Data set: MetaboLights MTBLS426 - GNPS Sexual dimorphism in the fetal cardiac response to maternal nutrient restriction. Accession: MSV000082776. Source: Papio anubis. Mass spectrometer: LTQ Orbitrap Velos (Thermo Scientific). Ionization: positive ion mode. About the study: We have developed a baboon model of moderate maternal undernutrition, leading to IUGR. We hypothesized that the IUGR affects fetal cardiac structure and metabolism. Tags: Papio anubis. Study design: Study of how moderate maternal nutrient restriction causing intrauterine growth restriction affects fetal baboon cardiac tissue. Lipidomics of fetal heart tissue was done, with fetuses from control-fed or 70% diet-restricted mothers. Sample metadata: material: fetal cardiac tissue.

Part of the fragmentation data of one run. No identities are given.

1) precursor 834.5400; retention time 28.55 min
184.047 | 8; 341.405 | 8; 378.362 | 5; 481.461 | 6; 573.574 | 4;
574.607 | 8; 575.617 | 24; 592.632 | 3; 593.615 | 12; 604.532 | 5;
649.714 | 4; 651.627 | 3; 657.619 | 8; 659.709 | 4; 664.686 | 4;
674.857 | 3; 675.749 | 17; 678.544 | 4; 692.779 | 3; 693.684 | 26;
698.620 | 6; 716.709 | 9; 730.595 | 3; 736.752 | 3; 746.707 | 3;
774.715 | 3; 775.640 | 61; 776.661 | 3; 780.744 | 6; 782.732 | 7;
791.629 | 6; 798.690 | 30; 800.766 | 23; 802.744 | 2; 816.678 | 100;
817.609 | 3

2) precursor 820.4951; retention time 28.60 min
99.044 | 3; 125.000 | 2; 129.055 | 2; 151.111 | 3; 173.081 | 22;
184.073 | 100; 185.078 | 3; 201.076 | 3; 219.086 | 4; 225.112 | 2;
266.285 | 7; 364.261 | 9; 637.483 | 14; 679.492 | 6; 696.490 | 3;
761.472 | 4; 820.507 | 3

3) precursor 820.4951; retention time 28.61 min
184.044 | 8; 266.308 | 7; 342.139 | 3; 364.275 | 70; 431.255 | 2;
439.329 | 3; 453.467 | 2; 457.297 | 4; 535.522 | 3; 536.458 | 6;
558.562 | 3; 580.464 | 7; 582.492 | 7; 588.522 | 3; 602.540 | 3;
635.695 | 5; 660.478 | 4; 679.021 | 2; 679.702 | 17; 696.669 | 2;
760.750 | 3; 761.606 | 27; 777.595 | 2; 784.713 | 9; 786.626 | 4;
788.637 | 8; 802.611 | 100; 803.583 | 2

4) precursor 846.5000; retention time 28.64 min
184.024 | 15; 341.323 | 15; 390.334 | 20; 392.399 | 4; 439.477 | 6;
480.381 | 4; 533.550 | 4; 562.509 | 3; 578.515 | 4; 606.469 | 7;
608.559 | 4; 628.534 | 4; 656.669 | 4; 660.558 | 7; 668.560 | 3;
669.711 | 4; 674.603 | 15; 686.583 | 6; 687.640 | 12; 690.531 | 4;
704.665 | 4; 705.620 | 55; 718.464 | 3; 728.647 | 22; 748.660 | 4;
758.681 | 5; 778.765 | 7; 785.669 | 6; 786.685 | 4; 787.613 | 14;
792.751 | 5; 796.760 | 21; 810.655 | 18; 812.657 | 8; 814.780 | 20;
828.684 | 100

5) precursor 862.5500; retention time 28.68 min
184.052 | 29; 224.118 | 5; 339.372 | 7; 341.384 | 9; 384.158 | 7;
436.266 | 9; 437.483 | 9; 477.457 | 6; 483.394 | 4; 489.444 | 4;
496.497 | 9; 503.388 | 4; 578.439 | 78; 618.570 | 9; 622.562 | 5;
624.486 | 85; 630.569 | 33; 638.563 | 7; 644.505 | 28; 646.578 | 4;
655.550 | 6; 668.625 | 8; 672.560 | 6; 673.628 | 7; 679.704 | 4;
685.624 | 5; 702.534 | 12; 703.680 | 4; 721.606 | 24; 739.715 | 5;
803.620 | 70; 812.629 | 8; 819.761 | 10; 826.691 | 15; 830.692 | 13;
844.636 | 100

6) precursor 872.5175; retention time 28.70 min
183.947 | 13; 341.362 | 6; 392.336 | 18; 425.381 | 2; 588.426 | 3;
604.442 | 4; 606.499 | 3; 669.613 | 3; 687.668 | 5; 689.691 | 2;
694.652 | 3; 700.582 | 11; 712.598 | 7; 713.591 | 3; 731.649 | 15;
748.416 | 3; 749.494 | 2; 754.607 | 10; 766.663 | 4; 782.627 | 6;
784.631 | 5; 800.685 | 3; 804.533 | 7; 811.740 | 5; 812.579 | 7;
813.565 | 24; 814.738 | 6; 818.594 | 6; 820.775 | 4; 822.666 | 13;
826.718 | 3; 829.607 | 8; 836.625 | 17; 838.648 | 11; 840.631 | 11;
854.639 | 100

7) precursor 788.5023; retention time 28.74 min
184.067 | 19; 266.270 | 6; 289.174 | 4; 296.140 | 6; 307.214 | 7;
315.336 | 3; 325.309 | 4; 364.352 | 42; 371.319 | 4; 373.282 | 10;
389.333 | 7; 391.413 | 5; 407.338 | 16; 416.195 | 4; 420.381 | 3;
425.352 | 9; 453.308 | 5; 478.259 | 6; 505.447 | 3; 518.407 | 3;
530.445 | 6; 532.508 | 3; 548.418 | 9; 603.762 | 5; 611.699 | 6;
614.542 | 7; 629.744 | 5; 647.685 | 19; 670.664 | 3; 700.674 | 4;
734.717 | 3; 736.620 | 11; 752.673 | 11; 754.650 | 52; 756.662 | 3;
770.657 | 100

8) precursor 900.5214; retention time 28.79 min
341.399 | 31; 425.269 | 7; 505.514 | 7; 508.357 | 7; 585.621 | 34;
597.636 | 6; 616.555 | 6; 639.578 | 25; 640.580 | 26; 654.600 | 5;
668.493 | 7; 672.465 | 5; 679.653 | 8; 681.588 | 8; 688.465 | 7;
697.594 | 22; 715.599 | 43; 740.528 | 7; 752.376 | 33; 759.637 | 8;
764.452 | 8; 770.746 | 5; 782.489 | 8; 806.704 | 5; 813.635 | 5;
840.654 | 11; 841.598 | 45; 842.645 | 16; 848.477 | 9; 850.672 | 9;
857.642 | 6; 864.641 | 17; 866.790 | 12; 868.758 | 11; 882.665 | 100;
883.660 | 7

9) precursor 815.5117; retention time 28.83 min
184.027 | 9; 576.446 | 4; 631.521 | 3; 657.593 | 5; 674.759 | 3;
675.650 | 26; 716.692 | 3; 780.643 | 15; 798.650 | 100

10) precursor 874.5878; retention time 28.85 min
184.036 | 11; 392.403 | 5; 483.103 | 2; 506.560 | 5; 524.545 | 2;
590.594 | 2; 606.497 | 3; 662.618 | 3; 689.770 | 3; 702.674 | 4;
718.648 | 2; 733.641 | 6; 756.753 | 16; 774.712 | 2; 786.738 | 5;
814.784 | 4; 815.648 | 8; 820.704 | 5; 822.807 | 5; 824.752 | 7;
838.724 | 27; 840.727 | 20; 842.642 | 8; 856.726 | 100; 857.817 | 2

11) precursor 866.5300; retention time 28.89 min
341.363 | 18; 342.332 | 19; 343.393 | 8; 439.443 | 8; 481.468 | 11;
533.501 | 10; 534.517 | 21; 535.565 | 40; 547.548 | 10; 563.633 | 9;
564.596 | 11; 565.524 | 17; 572.569 | 12; 573.524 | 27; 578.547 | 11;
579.515 | 23; 657.623 | 11; 658.563 | 26; 669.557 | 9; 670.557 | 22;
675.465 | 12; 676.604 | 21; 677.638 | 10; 681.679 | 15; 684.577 | 9;
687.556 | 10; 688.583 | 18; 696.578 | 11; 705.581 | 11; 706.625 | 29;
707.716 | 8; 725.644 | 58; 807.674 | 27; 830.734 | 11; 834.610 | 9;
848.637 | 100

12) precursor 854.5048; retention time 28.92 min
125.000 | 2; 164.008 | 3; 184.073 | 100; 341.306 | 3; 345.205 | 6;
391.210 | 2; 443.253 | 5; 625.407 | 29; 643.417 | 6; 671.482 | 15;
677.474 | 3; 679.490 | 2; 695.484 | 13; 705.374 | 4; 707.385 | 3;
713.496 | 26; 723.384 | 37; 730.404 | 4; 731.509 | 5; 748.417 | 9;
766.427 | 13; 777.466 | 3; 793.463 | 5; 795.477 | 6; 811.471 | 10;
854.513 | 5
